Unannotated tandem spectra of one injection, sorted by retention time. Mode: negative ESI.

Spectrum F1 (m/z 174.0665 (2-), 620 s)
peak 174.0637 42
peak 156.0559 10
peak 148.0508 9
peak 147.0668 71
peak 147.0551 33
peak 147.0301 13
peak 147.0186 7
peak 146.9601 100
peak 146.0714 10
peak 134.0588 39
peak 134.0349 7
peak 133.0511 30
peak 133.0397 26
peak 132.0555 60
peak 131.0352 13
peak 121.0508 9
peak 121.0404 6
peak 120.0555 11
peak 120.0196 8
peak 119.0239 6
peak 118.9649 23
peak 109.0394 6
peak 108.0555 8
peak 106.0399 37
peak 106.0278 6
peak 105.0444 23
peak 104.0242 7
peak 92.0243 14
peak 91.0289 29
peak 82.0398 35
peak 81.0446 10
peak 68.0131 9
peak 67.0291 7
peak 66.0085 18
peak 65.9973 14
peak 65.0132 48

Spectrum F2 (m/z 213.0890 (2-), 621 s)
peak 213.0893 42
peak 186.0787 46
peak 186.0652 52
peak 185.0827 8
peak 172.0627 18
peak 172.0486 13
peak 171.0668 100
peak 170.0712 10
peak 161.0821 10
peak 159.0679 33
peak 159.0545 22
peak 156.0561 11
peak 147.0669 29
peak 145.0506 19
peak 145.0388 11
peak 144.0552 40
peak 143.0610 8
peak 133.0507 20
peak 133.0398 11
peak 132.0552 20
peak 131.0350 13
peak 130.0396 24
peak 121.0507 22
peak 120.0553 21
peak 118.0397 12
peak 117.0446 11
peak 106.0397 36
peak 105.0444 16
peak 92.0238 13
peak 91.0292 14
peak 90.0082 10
peak 83.0237 35
peak 82.0396 10
peak 81.0444 9
peak 66.0084 30
peak 65.0133 39

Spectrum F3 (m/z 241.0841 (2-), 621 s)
peak 241.0857 75
peak 214.1097 24
peak 214.0735 92
peak 200.0941 15
peak 198.0773 18
peak 187.0612 55
peak 175.0623 17
peak 173.0816 17
peak 173.0458 24
peak 172.0632 24
peak 172.0488 23
peak 171.0669 63
peak 160.0504 32
peak 158.0348 26
peak 157.0506 28
peak 148.0502 17
peak 144.0552 26
peak 136.0502 15
peak 134.0349 35
peak 133.0507 26
peak 132.0557 35
peak 130.0398 25
peak 122.0355 18
peak 121.0507 15
peak 120.0559 16
peak 120.0191 17
peak 119.0238 16
peak 118.0395 16
peak 106.0399 100
peak 92.0242 29
peak 91.0294 24
peak 83.0237 36
peak 82.0398 34
peak 66.0082 19
peak 65.9976 19
peak 65.0133 44

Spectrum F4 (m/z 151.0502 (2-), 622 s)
peak 151.0499 39
peak 133.0509 13
peak 133.0395 8
peak 124.0504 43
peak 124.0392 13
peak 123.0549 12
peak 122.0348 5
peak 121.0507 12
peak 121.0396 10
peak 110.0428 6
peak 110.0350 27
peak 110.0244 20
peak 109.0507 10
peak 109.0396 58
peak 108.0554 19
peak 108.0447 5
peak 98.0347 7
peak 97.0398 5
peak 96.0554 5
peak 96.0190 5
peak 95.0239 5
peak 94.0398 18
peak 94.0287 7
peak 91.0291 5
peak 83.0239 100
peak 82.0398 34
peak 82.0290 14
peak 81.0445 23
peak 80.0491 6
peak 68.0243 9
peak 68.0130 11
peak 67.0288 26
peak 66.0337 7
peak 66.0086 11
peak 65.9974 15
peak 65.0133 19

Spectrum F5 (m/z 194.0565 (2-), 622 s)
peak 167.0337 40
peak 154.0280 8
peak 153.0293 9
peak 152.0459 10
peak 151.0493 12
peak 140.0240 15
peak 139.0501 11
peak 136.0505 10
peak 135.0553 9
peak 134.0346 10
peak 126.0301 8
peak 125.0339 11
peak 124.0500 25
peak 123.0550 16
peak 121.0396 57
peak 110.0347 16
peak 109.0396 15
peak 108.0556 7
peak 106.0396 14
peak 104.2323 8
peak 99.0190 7
peak 98.0345 8
peak 98.0234 10
peak 97.0393 14
peak 95.0238 11
peak 92.0250 7
peak 91.0290 100
peak 83.0236 27
peak 82.0398 31
peak 82.0284 9
peak 81.0443 14
peak 68.0129 72
peak 67.0287 9
peak 65.9971 13
peak 65.0131 12
peak 58.0284 11

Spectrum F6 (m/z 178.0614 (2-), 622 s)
peak 178.0597 68
peak 160.0501 27
peak 151.0616 67
peak 151.0497 76
peak 150.0661 17
peak 148.0499 20
peak 137.0341 33
peak 136.0504 62
peak 135.0663 21
peak 135.0549 27
peak 133.0395 23
peak 124.0500 17
peak 121.0495 17
peak 121.0393 36
peak 119.0237 34
peak 118.0399 19
peak 110.0344 25
peak 110.0234 16
peak 109.0398 58
peak 108.0549 21
peak 107.0237 19
peak 106.0397 30
peak 105.0441 22
peak 97.0394 17
peak 96.0554 16
peak 95.0235 27
peak 94.0396 18
peak 83.0238 20
peak 82.0397 100
peak 82.0283 20
peak 81.0446 37
peak 68.0129 20
peak 67.0289 16
peak 66.0084 19
peak 65.9971 26
peak 65.0132 39

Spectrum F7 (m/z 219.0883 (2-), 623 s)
peak 219.0883 54
peak 201.0756 19
peak 192.0765 55
peak 178.0611 22
peak 177.0772 25
peak 176.0818 24
peak 162.0662 35
peak 160.0504 25
peak 151.0620 19
peak 151.0500 22
peak 150.0663 47
peak 149.0456 25
peak 148.0504 24
peak 147.0667 23
peak 146.0711 20
peak 136.0501 36
peak 134.0709 19
peak 133.0398 31
peak 132.0557 45
peak 124.0508 17
peak 123.0550 20
peak 122.0346 27
peak 121.0393 41
peak 120.0551 17
peak 109.0395 42
peak 106.0398 32
peak 97.0394 27
peak 95.0242 22
peak 91.0289 20
peak 83.0237 60
peak 82.0398 100
peak 81.0445 43
peak 68.0129 33
peak 67.0291 19
peak 65.9974 27
peak 65.0133 40

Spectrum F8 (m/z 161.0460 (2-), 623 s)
peak 161.0457 43
peak 143.0351 6
peak 134.0712 13
peak 134.0347 100
peak 133.0509 10
peak 133.0393 6
peak 132.9799 9
peak 131.0350 7
peak 121.0272 19
peak 120.0555 21
peak 120.0278 4
peak 120.0193 17
peak 119.0602 28
peak 119.0338 4
peak 119.0237 17
peak 118.0398 15
peak 110.0714 5
peak 107.0237 14
peak 106.0397 19
peak 104.0243 11
peak 96.0555 18
peak 93.0445 6
peak 92.0241 10
peak 92.0128 6
peak 91.0290 30
peak 90.0085 5
peak 82.0397 4
peak 81.0444 7
peak 81.0080 4
peak 77.0132 5
peak 68.0128 5
peak 67.0288 9
peak 66.0336 3
peak 66.0084 9
peak 65.9973 17
peak 65.0133 40

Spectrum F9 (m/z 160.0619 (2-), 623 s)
peak 160.0629 5
peak 142.0396 4
peak 133.0505 100
peak 133.0392 53
peak 132.0558 9
peak 131.9830 3
peak 130.0398 6
peak 120.0427 11
peak 120.0313 9
peak 119.0243 12
peak 118.0394 11
peak 118.0282 5
peak 107.0236 3
peak 106.0398 20
peak 105.0444 4
peak 92.0241 5
peak 92.0127 3
peak 91.0289 24
peak 89.0131 3
peak 82.0396 5
peak 81.0445 5
peak 67.0287 4
peak 66.0085 9
peak 65.9973 8
peak 65.0133 15

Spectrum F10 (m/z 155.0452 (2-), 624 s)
peak 143.9443 10
peak 128.0342 14
peak 128.0243 100
peak 118.1192 11
peak 114.0084 13
peak 113.0343 12
peak 112.0503 29
peak 112.0393 9
peak 110.0347 15
peak 110.0235 17
peak 101.0131 41
peak 98.0234 16
peak 96.0077 12
peak 95.0240 12
peak 89.0133 26
peak 85.0395 13
peak 84.0442 19
peak 84.0078 10
peak 83.0238 14
peak 82.0397 11
peak 68.0130 9
peak 65.0134 22
peak 58.0286 12
peak 52.8991 17
peak 52.8964 13
peak 52.4967 8
peak 52.3636 8

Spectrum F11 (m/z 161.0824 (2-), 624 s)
peak 161.0828 33
peak 143.0347 5
peak 134.0709 14
peak 134.0348 100
peak 133.0504 14
peak 133.0397 5
peak 121.0362 5
peak 121.0267 22
peak 120.0554 29
peak 120.0190 19
peak 119.0602 28
peak 119.0341 5
peak 119.0237 17
peak 118.0399 14
peak 110.0711 8
peak 109.0392 5
peak 108.0557 5
peak 107.0238 16
peak 106.0397 21
peak 104.0240 10
peak 96.0555 16
peak 93.0445 7
peak 92.0242 11
peak 92.0127 9
peak 91.0289 33
peak 83.0237 4
peak 82.0396 6
peak 81.0445 9
peak 79.0289 5
peak 77.0131 5
peak 68.0130 5
peak 67.0288 12
peak 66.0337 7
peak 66.0085 10
peak 65.9972 17
peak 65.0132 40

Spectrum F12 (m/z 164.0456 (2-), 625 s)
peak 164.0445 67
peak 146.0344 18
peak 137.0539 18
peak 137.0452 15
peak 137.0348 100
peak 136.0501 22
peak 134.0349 16
peak 123.0552 20
peak 123.0182 17
peak 122.0706 23
peak 122.0543 35
peak 122.0348 64
peak 121.0504 56
peak 121.0393 31
peak 120.0554 28
peak 119.0239 26
peak 109.0397 25
peak 107.0238 20
peak 106.0398 22
peak 105.0447 20
peak 97.0391 15
peak 95.0239 41
peak 94.0399 22
peak 94.0284 17
peak 93.0079 13
peak 91.0290 66
peak 83.0430 16
peak 83.0239 55
peak 82.0398 91
peak 82.0284 14
peak 81.0447 38
peak 68.0130 24
peak 67.0289 23
peak 66.0084 17
peak 65.9972 47
peak 65.0132 39

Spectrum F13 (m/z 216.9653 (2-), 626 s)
peak 216.9652 100
peak 190.0585 12
peak 176.0450 4
peak 175.0618 5
peak 174.0656 4
peak 170.9718 24
peak 163.0498 4
peak 162.0665 4
peak 160.0506 5
peak 148.0503 7
peak 147.0669 7
peak 147.0548 3
peak 144.0552 3
peak 134.0345 7
peak 133.0512 6
peak 133.0395 5
peak 132.0556 5
peak 122.0346 4
peak 121.0509 6
peak 121.0397 4
peak 120.0554 4
peak 119.0237 4
peak 109.0395 4
peak 107.0240 5
peak 106.0398 9
peak 105.0445 3
peak 95.0238 4
peak 92.0245 3
peak 91.0289 3
peak 83.0237 4
peak 82.0398 11
peak 81.0447 4
peak 68.0129 3
peak 66.0086 5
peak 65.9972 7
peak 65.0132 7

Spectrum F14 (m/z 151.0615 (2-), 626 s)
peak 151.0620 35
peak 134.0346 9
peak 133.0508 13
peak 133.0395 13
peak 124.0502 76
peak 124.0394 15
peak 123.0554 15
peak 122.0344 7
peak 121.0509 19
peak 121.0400 13
peak 110.0426 10
peak 110.0349 39
peak 110.0240 31
peak 109.0397 83
peak 108.0556 24
peak 108.0442 10
peak 106.0397 9
peak 98.0349 7
peak 97.0396 8
peak 96.0555 11
peak 95.0241 8
peak 94.0399 19
peak 94.0288 9
peak 91.0291 9
peak 83.0239 100
peak 82.0398 62
peak 82.0287 17
peak 81.0447 34
peak 80.0495 9
peak 68.0242 13
peak 68.0130 12
peak 67.0291 29
peak 66.0338 11
peak 66.0087 11
peak 65.9974 17
peak 65.0134 20

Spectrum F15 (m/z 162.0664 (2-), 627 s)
peak 162.0662 95
peak 136.0505 13
peak 135.0662 15
peak 135.0553 100
peak 135.0301 11
peak 135.0186 15
peak 134.0349 13
peak 132.0551 21
peak 121.0508 47
peak 121.0395 49
peak 120.0555 72
peak 120.0438 12
peak 120.0193 10
peak 119.0602 12
peak 119.0475 11
peak 119.0241 8
peak 118.0400 11
peak 117.0447 8
peak 109.0396 15
peak 107.0238 8
peak 105.0446 16
peak 94.0398 10
peak 94.0285 8
peak 93.0443 9
peak 93.0080 10
peak 92.0238 10
peak 91.0288 29
peak 82.0401 26
peak 82.0285 10
peak 81.0444 21
peak 79.0288 8
peak 68.0130 15
peak 67.0289 27
peak 66.0085 7
peak 65.9973 29
peak 65.0132 49

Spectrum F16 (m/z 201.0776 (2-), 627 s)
peak 201.0758 79
peak 174.0790 32
peak 174.0641 100
peak 171.0668 10
peak 161.0582 11
peak 160.0498 34
peak 159.0670 29
peak 158.0716 13
peak 156.0552 19
peak 148.0502 13
peak 147.0668 16
peak 147.0552 37
peak 146.0709 10
peak 144.0558 11
peak 142.0396 13
peak 135.0664 10
peak 133.0509 17
peak 133.0394 30
peak 132.0555 49
peak 131.0597 12
peak 130.0401 14
peak 121.0507 20
peak 121.0394 23
peak 120.0555 17
peak 119.0240 18
peak 118.0398 12
peak 107.0241 9
peak 106.0397 32
peak 105.0447 17
peak 92.0241 17
peak 91.0290 38
peak 82.0398 32
peak 81.0448 10
peak 66.0084 21
peak 65.9974 21
peak 65.0133 43

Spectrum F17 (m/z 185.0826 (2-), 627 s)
peak 185.0828 100
peak 170.0585 7
peak 158.0707 63
peak 158.0569 10
peak 158.0467 20
peak 158.0340 73
peak 157.0503 12
peak 145.0381 15
peak 145.0266 8
peak 144.0564 26
peak 144.0195 6
peak 143.0595 9
peak 143.0351 11
peak 142.0403 10
peak 132.0555 15
peak 131.0602 17
peak 131.0349 18
peak 131.0243 10
peak 130.0396 14
peak 121.0506 8
peak 121.0397 7
peak 117.0440 11
peak 116.0238 21
peak 115.0287 21
peak 106.0395 13
peak 103.0286 7
peak 98.0232 8
peak 94.0288 10
peak 92.0237 7
peak 91.0289 34
peak 89.0132 12
peak 81.0444 9
peak 80.0128 8
peak 66.0085 8
peak 65.9972 9
peak 65.0133 42

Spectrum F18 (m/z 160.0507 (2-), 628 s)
peak 160.0500 34
peak 142.0396 4
peak 133.0505 100
peak 133.0392 52
peak 132.0556 9
peak 131.9833 4
peak 130.0397 5
peak 120.0425 11
peak 120.0313 7
peak 119.0241 14
peak 118.0396 12
peak 118.0283 6
peak 117.0443 4
peak 107.0234 4
peak 106.0399 21
peak 105.0445 6
peak 92.0243 5
peak 92.0127 3
peak 91.0289 25
peak 82.0399 5
peak 81.0443 5
peak 77.0130 3
peak 67.0288 3
peak 66.0087 8
peak 65.9973 8
peak 65.0133 15

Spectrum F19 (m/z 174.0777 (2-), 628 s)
peak 174.0792 23
peak 156.0556 7
peak 147.0668 100
peak 147.0551 40
peak 147.0303 25
peak 147.0183 9
peak 146.9601 100
peak 146.0713 11
peak 144.0566 6
peak 134.0585 50
peak 134.0351 7
peak 133.0511 36
peak 133.0396 34
peak 132.0555 77
peak 131.0350 16
peak 130.0401 7
peak 121.0507 11
peak 121.0397 8
peak 120.0556 18
peak 120.0193 13
peak 119.0243 8
peak 118.9650 21
peak 109.0394 7
peak 108.0557 11
peak 107.0353 9
peak 106.0397 40
peak 105.0447 31
peak 92.0242 18
peak 91.0289 32
peak 82.0399 35
peak 81.0447 10
peak 68.0132 7
peak 67.0291 8
peak 66.0085 30
peak 65.9974 17
peak 65.0133 55

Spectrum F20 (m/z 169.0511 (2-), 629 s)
peak 169.0510 80
peak 142.0399 100
peak 129.0322 15
peak 127.0501 6
peak 115.0289 30
peak 101.0127 4
peak 100.0393 3
peak 98.0234 4
peak 96.0552 5
peak 89.0132 6
peak 82.0397 7
peak 65.0132 11
peak 55.7745 3

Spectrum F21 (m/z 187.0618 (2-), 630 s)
peak 187.0614 64
peak 160.0501 100
peak 159.0672 6
peak 157.0511 8
peak 147.0427 11
peak 146.0713 9
peak 146.0345 17
peak 145.0509 24
peak 145.0392 6
peak 144.0555 11
peak 144.0436 5
peak 142.0399 11
peak 134.0350 6
peak 133.0507 12
peak 133.0396 52
peak 132.0555 13
peak 130.0397 14
peak 122.0542 7
peak 121.0508 39
peak 120.0555 7
peak 119.0601 5
peak 119.0239 16
peak 118.0399 16
peak 117.0446 10
peak 116.0244 5
peak 107.0239 10
peak 106.0399 18
peak 105.0448 9
peak 104.0241 7
peak 92.0239 5
peak 91.0290 18
peak 81.0446 6
peak 68.0129 7
peak 66.0085 12
peak 65.9973 17
peak 65.0133 29

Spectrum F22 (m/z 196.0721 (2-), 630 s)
peak 169.0509 100
peak 160.5757 6
peak 156.0429 7
peak 155.0353 7
peak 154.0399 14
peak 144.0554 6
peak 142.0399 76
peak 136.0507 6
peak 131.0354 8
peak 130.0401 20
peak 129.0320 7
peak 123.0551 21
peak 116.0244 10
peak 109.0395 17
peak 106.0398 19
peak 97.0401 6
peak 95.4719 5
peak 91.0289 14
peak 89.2549 6
peak 89.0130 6
peak 83.0239 7
peak 72.2342 5
peak 72.0913 5
peak 71.2297 5
peak 68.0131 6
peak 67.4751 5
peak 65.0132 26
peak 64.5945 4
peak 55.7739 5
peak 54.3665 5

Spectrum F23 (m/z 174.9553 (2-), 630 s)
peak 174.9551 11
peak 157.0511 11
peak 148.0505 51
peak 147.0663 7
peak 146.9601 100
peak 145.0503 4
peak 135.0423 3
peak 134.0349 32
peak 133.0506 11
peak 133.0394 23
peak 132.0556 12
peak 130.0399 5
peak 122.0347 5
peak 121.0399 13
peak 120.0553 5
peak 118.9651 21
peak 118.0399 7
peak 109.0392 3
peak 107.0238 9
peak 106.0399 17
peak 105.0446 13
peak 95.0235 3
peak 93.0081 7
peak 92.0242 6
peak 91.0290 14
peak 82.0400 8
peak 81.0444 5
peak 68.0130 7
peak 67.0288 4
peak 66.0085 4
peak 65.9972 9
peak 65.0133 18

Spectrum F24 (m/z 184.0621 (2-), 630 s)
peak 184.0635 17
peak 157.0509 100
peak 144.0432 11
peak 143.0349 4
peak 142.0400 6
peak 131.0353 3
peak 130.0398 19
peak 116.0243 6
peak 115.0290 10
peak 106.0396 7
peak 91.0289 6
peak 89.0130 4
peak 65.0132 17

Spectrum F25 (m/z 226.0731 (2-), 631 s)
peak 226.0715 81
peak 199.0981 20
peak 199.0796 13
peak 199.0601 100
peak 186.0529 15
peak 185.0837 12
peak 185.0450 14
peak 184.0641 13
peak 181.0513 12
peak 172.0490 57
peak 171.0660 25
peak 158.0702 16
peak 158.0342 27
peak 157.0502 46
peak 156.0551 30
peak 148.0500 15
peak 145.0508 13
peak 145.0383 13
peak 144.0556 17
peak 143.0345 22
peak 142.0397 16
peak 134.0343 12
peak 133.0503 16
peak 132.0552 24
peak 130.0394 29
peak 120.0550 18
peak 118.0395 15
peak 116.0240 21
peak 106.0397 51
peak 105.0441 17
peak 102.0085 38
peak 91.0287 28
peak 90.0081 12
peak 82.0397 14
peak 66.0085 18
peak 65.0132 36

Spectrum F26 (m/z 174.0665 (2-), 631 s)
peak 174.0640 57
peak 156.0559 8
peak 148.0502 6
peak 147.0665 81
peak 147.0549 43
peak 147.0280 21
peak 147.0183 7
peak 146.9601 100
peak 146.0714 12
peak 144.0551 7
peak 134.0587 45
peak 134.0349 7
peak 133.0508 39
peak 133.0394 31
peak 132.0554 68
peak 132.0302 7
peak 131.0345 9
peak 121.0506 11
peak 121.0393 11
peak 120.0554 14
peak 120.0185 9
peak 119.0236 9
peak 118.9649 20
peak 109.0388 8
peak 107.0350 9
peak 106.0399 44
peak 105.0447 24
peak 92.0241 13
peak 91.0288 27
peak 82.0399 36
peak 81.0443 13
peak 68.0127 8
peak 67.0289 6
peak 66.0084 24
peak 65.9973 14
peak 65.0132 55

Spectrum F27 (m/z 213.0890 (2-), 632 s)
peak 213.0889 44
peak 195.0673 9
peak 186.0984 9
peak 186.0780 63
peak 186.0645 35
peak 185.0818 9
peak 172.0622 17
peak 172.0485 10
peak 171.0671 100
peak 159.0674 34
peak 159.0539 29
peak 156.0560 13
peak 148.0505 9
peak 147.0665 33
peak 146.0459 9
peak 145.0504 18
peak 145.0385 12
peak 144.0558 38
peak 133.0510 19
peak 132.0553 26
peak 131.0349 12
peak 130.0397 24
peak 121.0505 29
peak 120.0554 16
peak 118.0398 12
peak 107.0349 10
peak 106.0401 50
peak 105.0445 19
peak 92.0240 19
peak 91.0291 15
peak 83.0239 37
peak 82.0396 15
peak 81.0444 8
peak 66.0086 31
peak 65.9971 9
peak 65.0134 34

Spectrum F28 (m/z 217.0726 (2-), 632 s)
peak 217.0727 73
peak 199.1338 28
peak 190.0776 29
peak 190.0583 89
peak 175.0618 49
peak 163.0496 25
peak 162.0660 26
peak 160.0508 33
peak 149.0339 29
peak 148.0503 70
peak 147.0669 73
peak 147.0550 35
peak 146.0716 27
peak 136.0501 28
peak 134.0347 40
peak 133.0505 37
peak 133.0399 34
peak 132.0553 49
peak 122.0350 31
peak 121.0509 48
peak 121.0396 36
peak 120.0557 37
peak 109.0394 32
peak 108.0559 26
peak 107.0239 33
peak 106.0399 53
peak 105.0446 25
peak 92.0244 33
peak 91.0291 37
peak 83.0238 41
peak 82.0398 100
peak 81.0445 27
peak 67.0287 28
peak 66.0084 27
peak 65.9973 50
peak 65.0133 48

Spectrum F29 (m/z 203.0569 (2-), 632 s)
peak 203.0552 58
peak 176.0804 86
peak 176.0633 36
peak 176.0444 100
peak 162.0658 59
peak 161.0831 78
peak 161.0460 38
peak 160.0504 29
peak 149.0345 32
peak 148.0503 44
peak 146.0712 27
peak 144.0562 32
peak 135.0552 35
peak 134.0714 32
peak 134.0345 74
peak 133.0511 82
peak 133.0394 49
peak 132.0554 84
peak 121.0510 36
peak 121.0398 41
peak 120.0555 84
peak 118.0398 30
peak 109.0399 33
peak 107.0239 37
peak 106.0400 74
peak 105.0448 37
peak 95.0239 33
peak 94.0288 27
peak 93.0081 32
peak 91.0290 44
peak 83.0238 31
peak 82.0398 63
peak 81.0446 65
peak 68.0131 29
peak 65.9973 77
peak 65.0132 77

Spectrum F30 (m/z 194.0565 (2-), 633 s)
peak 178.2358 7
peak 167.0582 13
peak 167.0338 37
peak 166.0579 7
peak 165.7843 7
peak 154.0274 10
peak 152.0455 13
peak 151.0622 10
peak 151.0498 11
peak 140.0244 17
peak 137.0348 8
peak 126.0294 7
peak 125.0343 13
peak 124.0505 30
peak 124.0400 7
peak 123.0553 15
peak 122.0348 8
peak 121.0491 9
peak 121.0397 55
peak 110.0349 16
peak 109.0395 19
peak 106.0399 21
peak 98.0342 9
peak 98.0237 12
peak 97.0395 15
peak 94.0285 13
peak 91.0289 100
peak 86.0234 8
peak 83.0429 9
peak 83.0238 23
peak 82.0398 29
peak 81.0446 10
peak 68.0129 73
peak 65.9976 15
peak 65.0133 12
peak 58.0287 12

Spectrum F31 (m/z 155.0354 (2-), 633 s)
peak 155.0350 100
peak 143.0123 2
peak 128.0242 20
peak 127.0493 2
peak 125.0343 2
peak 113.0341 2
peak 112.0504 5
peak 112.0392 2
peak 111.0554 2
peak 110.0352 3
peak 110.0231 2
peak 109.4516 2
peak 109.1564 1
peak 101.0131 7
peak 98.0237 3
peak 96.0081 3
peak 90.0084 2
peak 89.0131 4
peak 85.0395 2
peak 84.1553 1
peak 84.0445 3
peak 83.0240 2
peak 82.0400 2
peak 70.2082 2
peak 68.0128 2
peak 65.0132 5
peak 58.9667 1
peak 58.0285 2
peak 52.8999 2
peak 52.8971 3
peak 52.8654 1
peak 52.7373 2

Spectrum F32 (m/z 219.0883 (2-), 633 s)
peak 219.0867 65
peak 201.0767 21
peak 192.0766 39
peak 178.0619 19
peak 177.0773 39
peak 162.0663 26
peak 160.0504 31
peak 151.0498 25
peak 150.0660 31
peak 149.0704 17
peak 148.0506 39
peak 136.0509 25
peak 135.0558 30
peak 134.0348 27
peak 133.0510 22
peak 133.0397 38
peak 132.0553 25
peak 124.0509 27
peak 123.0557 24
peak 122.0347 22
peak 121.0394 44
peak 120.0554 26
peak 109.0395 39
peak 107.0238 20
peak 106.0398 24
peak 105.0444 16
peak 97.0396 33
peak 95.0233 24
peak 83.0240 69
peak 82.0398 100
peak 81.0444 25
peak 68.0129 24
peak 67.0290 18
peak 66.0085 16
peak 65.9973 26
peak 65.0133 47

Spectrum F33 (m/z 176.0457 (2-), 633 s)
peak 176.0425 35
peak 149.0821 14
peak 149.0709 22
peak 149.0458 55
peak 149.0339 49
peak 148.0500 24
peak 135.0551 15
peak 135.0188 13
peak 134.0710 59
peak 134.0447 13
peak 134.0346 100
peak 133.0507 32
peak 133.0396 24
peak 132.0553 18
peak 122.0343 28
peak 121.0499 13
peak 121.0394 29
peak 117.0446 17
peak 109.0394 15
peak 108.0556 16
peak 107.0351 22
peak 107.0239 29
peak 106.0397 56
peak 105.0446 35
peak 96.0077 14
peak 95.0234 14
peak 92.0239 28
peak 91.0289 36
peak 82.0397 42
peak 82.0284 13
peak 81.0445 37
peak 68.0128 26
peak 67.0289 21
peak 66.0086 21
peak 65.9973 46
peak 65.0133 71

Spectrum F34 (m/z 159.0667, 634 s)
peak 159.0667 74
peak 144.0426 5
peak 132.0556 100
peak 132.0189 6
peak 131.0353 3
peak 130.9826 15
peak 119.0478 22
peak 118.0399 34
peak 117.0447 4
peak 116.0243 7
peak 114.9876 6
peak 106.0398 40
peak 105.0445 6
peak 102.9874 4
peak 92.0241 4
peak 91.0289 13
peak 90.0336 8
peak 90.0086 5
peak 89.0131 8
peak 86.9925 3
peak 81.0446 3
peak 77.0133 5
peak 66.0086 4
peak 65.0133 23

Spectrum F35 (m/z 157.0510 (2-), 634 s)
peak 157.0509 77
peak 130.0399 100
peak 116.0241 11
peak 115.0290 41
peak 106.0401 3
peak 105.0447 4
peak 91.0290 14
peak 89.0133 14
peak 88.0180 3
peak 65.0133 26

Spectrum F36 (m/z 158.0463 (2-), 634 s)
peak 158.0467 28
peak 132.0554 5
peak 131.0595 10
peak 131.0437 14
peak 131.0351 100
peak 130.9825 8
peak 130.0401 12
peak 117.0447 11
peak 117.0193 5
peak 116.0325 9
peak 116.0243 13
peak 115.0289 8
peak 106.0398 36
peak 105.0444 7
peak 103.0289 7
peak 102.9877 4
peak 92.0320 4
peak 92.0241 8
peak 91.0288 13
peak 90.0164 3
peak 90.0084 6
peak 89.0134 14
peak 66.0166 4
peak 66.0084 12
peak 65.9975 10
peak 65.0133 26

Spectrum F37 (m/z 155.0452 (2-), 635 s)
peak 128.0242 100
peak 113.0345 16
peak 113.0132 9
peak 112.0502 17
peak 112.0387 14
peak 110.0350 10
peak 110.0237 20
peak 104.2294 10
peak 101.0134 60
peak 98.0236 8
peak 97.0394 17
peak 96.0077 13
peak 95.0242 10
peak 90.0083 11
peak 89.0131 33
peak 85.0396 9
peak 84.0444 21
peak 83.0234 11
peak 82.0399 16
peak 80.7278 8
peak 79.7998 8
peak 74.3479 9
peak 70.0283 10
peak 67.0292 9
peak 65.0134 23
peak 63.6370 8
peak 59.8789 8
peak 58.0286 21
peak 56.2360 7
peak 52.8983 13
peak 52.5518 9

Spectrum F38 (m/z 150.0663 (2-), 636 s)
peak 150.0662 80
peak 132.0554 16
peak 123.0551 41
peak 123.0192 27
peak 122.0709 6
peak 122.0346 13
peak 120.0554 13
peak 110.0472 9
peak 109.0396 100
peak 108.0556 62
peak 107.0605 7
peak 107.0431 5
peak 107.0354 5
peak 107.0236 9
peak 106.0400 15
peak 105.0447 7
peak 97.0397 14
peak 95.0238 7
peak 93.0443 7
peak 92.0243 8
peak 91.0289 36
peak 83.0240 33
peak 82.0397 16
peak 82.0287 24
peak 81.0446 44
peak 79.0290 9
peak 68.0245 4
peak 68.0130 13
peak 67.0289 61
peak 67.0007 5
peak 66.0338 4
peak 66.0087 8
peak 65.9974 35
peak 65.0133 36
peak 64.0181 4
peak 58.0286 7

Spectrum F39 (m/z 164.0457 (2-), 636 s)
peak 164.0450 84
peak 146.0350 18
peak 137.0542 16
peak 137.0453 15
peak 137.0349 100
peak 136.0506 34
peak 134.0349 24
peak 123.0551 23
peak 123.0189 19
peak 122.0709 26
peak 122.0553 33
peak 122.0448 14
peak 122.0348 82
peak 121.0509 56
peak 121.0397 42
peak 120.0558 36
peak 119.0242 31
peak 109.0396 37
peak 107.0241 26
peak 106.0399 20
peak 105.0443 21
peak 98.0348 14
peak 95.0240 55
peak 94.0398 26
peak 94.0288 19
peak 93.0447 14
peak 91.0289 83
peak 83.0239 47
peak 82.0398 98
peak 82.0286 17
peak 81.0445 40
peak 68.0128 25
peak 67.0289 30
peak 66.0087 22
peak 65.9973 57
peak 65.0133 38

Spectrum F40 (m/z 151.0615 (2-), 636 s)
peak 151.0616 31
peak 133.0499 12
peak 133.0391 18
peak 124.0501 72
peak 124.0392 16
peak 123.0544 19
peak 122.0347 9
peak 121.0504 22
peak 121.0390 16
peak 110.0426 14
peak 110.0350 36
peak 110.0235 36
peak 109.0396 98
peak 108.0551 31
peak 108.0186 7
peak 106.0400 7
peak 98.0231 8
peak 97.0393 12
peak 96.0553 12
peak 96.0189 7
peak 94.0398 30
peak 94.0280 11
peak 83.0238 100
peak 82.0398 69
peak 82.0285 29
peak 81.0446 35
peak 80.0489 9
peak 80.0241 8
peak 79.0284 7
peak 68.0242 15
peak 68.0127 21
peak 67.0288 38
peak 66.0335 10
peak 66.0083 17
peak 65.9971 22
peak 65.0133 34

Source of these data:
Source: Homo sapiens
Mass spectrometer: Thermo Q Exactive HF hybrid Orbitrap
Preparation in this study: Stool homogenized in methanol with deuterated SCFA internal standards, derivatized, reversed-phase C18 (BEH, 1.7 um) LC, Q Exactive HF negative mode targeted PRM, quantified against a null-matrix standard curve.
Method: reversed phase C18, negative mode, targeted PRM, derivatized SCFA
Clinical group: no peanut allergy
Time: mid-childhood
Material: stool
Sample: treatment: control_mid-childhood
Project: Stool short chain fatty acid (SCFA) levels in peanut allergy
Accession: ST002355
